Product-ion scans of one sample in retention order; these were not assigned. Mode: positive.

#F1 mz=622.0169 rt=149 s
137.9862 29
209.0699 60
268.9894 37
281.1210 26
311.9879 25
331.9500 50
393.9716 42
426.8283 40
433.9758 36
438.6896 23
446.8749 44
448.8543 24
456.7069 43
456.8272 12
456.8691 12
464.7679 58
480.3138 58
489.8727 40
512.7584 44
538.2404 40
540.0020 100
547.2780 47
558.0227 47
578.9066 27
586.7682 35
605.1359 33
607.1665 47
610.9030 12

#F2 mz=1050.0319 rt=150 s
129.0518 100
129.0907 11
130.0532 8
513.9467 9
806.1743 8
809.1255 4
818.0847 8
819.8287 11
830.6985 7
858.6575 7
879.0812 6
890.9438 8
922.0231 7
943.9742 5

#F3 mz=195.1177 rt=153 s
89.0800 22
123.0231 15
123.0767 17
125.0220 16
133.0835 47
134.0906 23
140.9568 19
154.9875 13
158.9649 26
176.9795 76
177.1113 13
178.1177 12
179.0922 16
195.1207 100

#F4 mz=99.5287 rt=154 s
87.0028 30
88.0256 35
97.0301 100

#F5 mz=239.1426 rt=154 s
133.0837 100
209.2330 7
215.9309 9
219.0933 38
220.9354 15
231.0874 21

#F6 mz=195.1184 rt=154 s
89.0550 48
110.0666 21
134.0901 36
175.9625 8
176.9802 100
177.0797 8
177.1073 15
177.9678 19
195.1207 97

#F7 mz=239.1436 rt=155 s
89.0575 100
133.0838 70
177.1143 38
192.0051 18
196.9548 46
205.2006 73
219.0689 52

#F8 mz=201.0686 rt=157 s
105.0388 13
155.9686 11
157.0840 9
158.9734 9
159.9693 12
184.9651 7
193.1602 13
201.0718 100

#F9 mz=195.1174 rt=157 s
87.0385 14
89.0596 46
123.0188 28
133.0370 14
158.9694 60
163.9613 29
169.0469 25
176.9787 100
177.9840 18
179.0947 44

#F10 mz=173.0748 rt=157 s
130.0332 14
173.0778 100

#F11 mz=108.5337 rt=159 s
98.5116 100
99.0240 4
100.5087 29

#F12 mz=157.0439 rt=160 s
100.9882 3
116.9340 9
119.9505 18
133.9788 13
142.9800 13
147.0438 14
157.0467 100

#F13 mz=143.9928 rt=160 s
84.9592 30
120.0248 20
120.9802 44
125.9835 38
143.9929 100

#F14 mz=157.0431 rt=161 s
84.9589 6
91.9226 7
120.9801 9
125.9611 8
133.9803 9
134.9571 11
138.9878 9
142.9826 14
147.1229 2
153.0033 9
157.0471 100

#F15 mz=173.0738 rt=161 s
120.0209 5
130.0354 5
156.9770 6
173.0765 100

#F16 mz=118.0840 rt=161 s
100.0301 11
101.0041 20
118.0845 100

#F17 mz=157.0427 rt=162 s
97.9539 9
127.0142 6
133.9776 11
143.9945 6
157.0458 100

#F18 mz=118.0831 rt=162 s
99.0413 20
118.0853 100

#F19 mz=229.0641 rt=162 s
136.0116 24
209.9458 17
211.2122 21
229.0679 100

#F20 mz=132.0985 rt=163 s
75.0451 20
86.0969 49
113.9632 42
132.1011 100

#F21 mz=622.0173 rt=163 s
204.9718 55
260.8997 55
265.9426 38
329.9641 68
353.3621 59
370.3720 100
407.2594 63
412.3350 71
413.7919 75
438.3411 9
468.8221 9
480.7990 78
499.4085 70
522.9732 59
529.8406 74
534.3281 99
541.0256 39
562.0243 60
567.1795 42
606.8873 25

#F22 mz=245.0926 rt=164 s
169.0202 82
185.0409 69
196.0324 24
211.9880 100
222.9232 80
232.8619 49

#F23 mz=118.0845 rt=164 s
116.9310 17
116.9689 14
118.0352 21
118.0845 100
118.1223 21

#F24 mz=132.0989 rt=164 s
86.0946 15
97.9913 21
113.9621 82
132.0995 100

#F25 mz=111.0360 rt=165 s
88.0220 100
90.0054 21
94.0029 9
96.9400 8
97.0247 20
99.0128 30
100.0335 52
108.0238 22

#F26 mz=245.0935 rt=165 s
186.0417 100
201.1099 93
210.9845 49

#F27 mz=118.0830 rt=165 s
93.0675 3
96.0283 3
118.0852 100

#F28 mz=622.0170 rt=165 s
191.0208 79
224.9139 40
244.9206 52
247.9233 17
252.9405 100
331.9475 67
373.9693 69
381.9050 19
410.8438 63
438.3558 50
449.0144 47
461.3413 68
462.7899 76
475.9952 48
477.9991 66
489.3915 20
503.7815 39
518.7802 73
525.8289 50
526.9595 96
552.7635 13
554.8025 15
555.7986 91
572.3217 29
581.2405 59
588.7324 51

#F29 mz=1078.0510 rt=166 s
157.0451 26
157.0811 100
158.0500 7
158.0849 17
159.0943 6
175.0982 4
545.5914 3
839.7846 3
875.7167 6
882.6454 6
887.2378 2
893.2164 2
893.8126 3
912.0973 4
930.6790 4
943.9987 6
954.6329 2
973.1130 3
984.0573 4

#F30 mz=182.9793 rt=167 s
84.9581 23
96.9915 30
97.9735 19
115.0012 17
123.1177 5
130.9675 29
133.9779 27
134.9503 24
141.9616 38
143.9926 32
148.9727 14
155.0682 20
159.9697 100
165.9635 4

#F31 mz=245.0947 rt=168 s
144.9374 100
222.0715 85

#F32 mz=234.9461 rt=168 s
100.9911 31
181.0361 22
195.0831 21
195.1053 22
207.0501 100
216.9418 31
217.0679 30
219.2069 30

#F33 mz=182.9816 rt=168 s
131.9743 10
137.9772 6
150.9828 15
159.9668 100
161.0079 12
162.0389 14
172.9668 13
177.9790 10
182.9843 32

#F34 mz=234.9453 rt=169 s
168.9422 87
181.0387 88
189.0495 98
198.9296 70
199.9311 58
215.9868 100
216.0496 94
216.9414 71
217.2382 19
219.0184 71
227.9598 81

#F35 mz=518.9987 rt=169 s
247.9378 21
321.0425 19
374.9794 18
395.4772 14
416.8091 8
424.9896 9
434.9477 11
442.1403 16
457.3103 15
465.5061 13
471.9081 10
487.8066 11
497.7769 5
498.4795 27
499.0072 5
499.1056 19
507.4998 100
508.0226 15
508.4942 16
516.5078 16
516.9916 14

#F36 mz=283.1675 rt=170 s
89.0613 88
134.0836 100
215.1372 49
223.0938 56
239.1463 80
239.1767 93

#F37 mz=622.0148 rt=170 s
229.9227 53
262.9714 14
265.9573 56
349.9589 60
352.9684 82
361.2642 60
364.9892 60
371.2774 60
389.8577 56
431.9838 47
445.2784 57
446.8564 53
447.1180 26
459.8151 79
475.8408 53
488.8150 100
513.4319 75
528.9434 60
529.0141 19
540.7844 55
540.8632 36
562.2590 32
568.7895 26
570.1652 60
576.8656 53
600.7862 41
602.5480 70
604.8350 27

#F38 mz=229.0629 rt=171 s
149.0578 13
153.0897 16
169.1273 18
201.0787 2
201.1445 3
209.9476 40
210.9498 13
211.1283 3
227.1179 10
229.0667 100

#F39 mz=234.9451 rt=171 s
163.0208 26
166.9207 72
198.9349 83
201.9440 100
202.9342 78
207.0549 82
209.0350 82
216.0639 95

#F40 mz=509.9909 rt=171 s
217.1351 24
229.9372 22
342.9145 9
346.8013 22
367.3728 22
374.8152 43
394.7264 7
404.4758 4
405.9745 31
422.8618 26
428.8336 21
428.9061 15
431.8581 31
452.4914 34
462.9798 14
476.1586 7
482.8282 22
484.9566 32
489.4999 38
490.9709 16
492.7532 14
498.4951 31
498.5406 35
499.5170 31
506.8329 31
507.4152 25
507.4956 100
507.9902 79

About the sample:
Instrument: maXis
Sample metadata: run type: blank; method: C18 reverse phase, ESI positive, maXis
Dataset: Shiseido skin samples
Tags: skin, beauty products
